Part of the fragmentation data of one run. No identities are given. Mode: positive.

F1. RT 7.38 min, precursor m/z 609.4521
ms2 <- data.frame(mz = c(93.0702, 147.1167, 157.1017, 159.1208, 183.1162, 199.1472, 277.2174, 317.2091, 318.2129, 337.2097, 351.2671, 363.2671, 517.4033, 518.4109, 535.4146, 591.4427, 592.4514, 609.4498),
  intensity = c(3, 3, 2, 3, 3, 2, 3, 100, 16, 2, 3, 2, 6, 4, 6, 8, 3, 25))

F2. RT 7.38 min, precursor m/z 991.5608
ms2 <- data.frame(mz = c(259.2061, 348.1581, 486.2586, 486.7616, 487.2591, 495.2713, 535.2942, 609.4563, 611.4481, 660.4341, 694.4127, 695.4174, 697.3357, 698.3421, 988.5510, 989.0527, 989.5405, 991.5610),
  intensity = c(1, 1, 2, 1, 1, 1, 1, 1, 1, 1, 1, 1, 4, 1, 1, 1, 2, 100))

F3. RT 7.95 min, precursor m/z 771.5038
ms2 <- data.frame(mz = c(175.1504, 184.0695, 213.1644, 241.1893, 515.3791, 517.3984, 518.4057, 553.4089, 591.4428, 609.4532, 610.4568, 611.4599, 627.4653, 771.5012),
  intensity = c(4, 4, 4, 5, 4, 5, 5, 4, 7, 100, 46, 12, 5, 31))

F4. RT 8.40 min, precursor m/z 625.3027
ms2 <- data.frame(mz = c(393.9706, 413.9778, 455.9866, 475.9941, 477.9893, 540.0059, 558.0165, 622.0294, 623.0321, 625.3007),
  intensity = c(3, 2, 2, 3, 5, 12, 4, 100, 26, 3))

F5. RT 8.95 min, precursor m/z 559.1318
ms2 <- data.frame(mz = c(223.0629, 224.0638, 225.0420, 227.0385, 285.0080, 287.0077, 299.0604, 300.0604, 301.0606, 355.0693, 356.0753, 357.0671, 361.0240, 373.1013, 559.1320),
  intensity = c(6, 4, 10, 7, 5, 5, 5, 6, 9, 6, 7, 12, 3, 3, 100))

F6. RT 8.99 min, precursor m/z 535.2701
ms2 <- data.frame(mz = c(223.0622, 507.2783, 508.2794, 535.2695),
  intensity = c(6, 12, 9, 100))

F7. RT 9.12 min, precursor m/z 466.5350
ms2 <- data.frame(mz = c(466.4397, 466.5360),
  intensity = c(3, 100))

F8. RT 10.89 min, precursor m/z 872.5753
ms2 <- data.frame(mz = c(184.0722, 533.3261, 649.4146, 870.6096, 872.5753),
  intensity = c(5, 5, 5, 5, 100))

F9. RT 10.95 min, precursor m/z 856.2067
ms2 <- data.frame(mz = c(223.0612, 285.0088, 299.0635, 300.0611, 301.0591, 355.0689, 356.0680, 357.0678, 358.0731, 359.0318, 359.0654, 360.0360, 361.0272, 371.1029, 372.1043, 373.1049, 431.0830, 856.2079),
  intensity = c(17, 10, 21, 10, 13, 36, 29, 44, 17, 11, 11, 13, 19, 13, 11, 19, 13, 100))

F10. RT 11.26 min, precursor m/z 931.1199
ms2 <- data.frame(mz = c(417.2396, 707.4485, 927.6899, 929.5406, 931.1207),
  intensity = c(4, 3, 3, 3, 100))

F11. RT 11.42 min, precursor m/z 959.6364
ms2 <- data.frame(mz = c(117.0920, 200.1222, 307.2666, 417.2433, 533.3250, 591.3702, 649.4055, 650.4295, 707.4469, 765.5005, 823.5388, 881.5836, 957.6608, 959.6372),
  intensity = c(3, 3, 3, 3, 5, 4, 5, 3, 3, 7, 3, 3, 5, 100))

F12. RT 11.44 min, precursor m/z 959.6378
ms2 <- data.frame(mz = c(87.0458, 417.2481, 475.2909, 591.3705, 707.4569, 765.5152, 823.5397, 957.1565, 957.6703, 959.6409),
  intensity = c(4, 3, 4, 5, 3, 5, 4, 5, 4, 100))

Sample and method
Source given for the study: food metagenome
Mass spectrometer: maXis
Method: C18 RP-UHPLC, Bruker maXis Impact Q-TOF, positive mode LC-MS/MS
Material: food and beverage
Extract: ethanol
Dataset: Global Foodomics dataset 3500
Tags: food
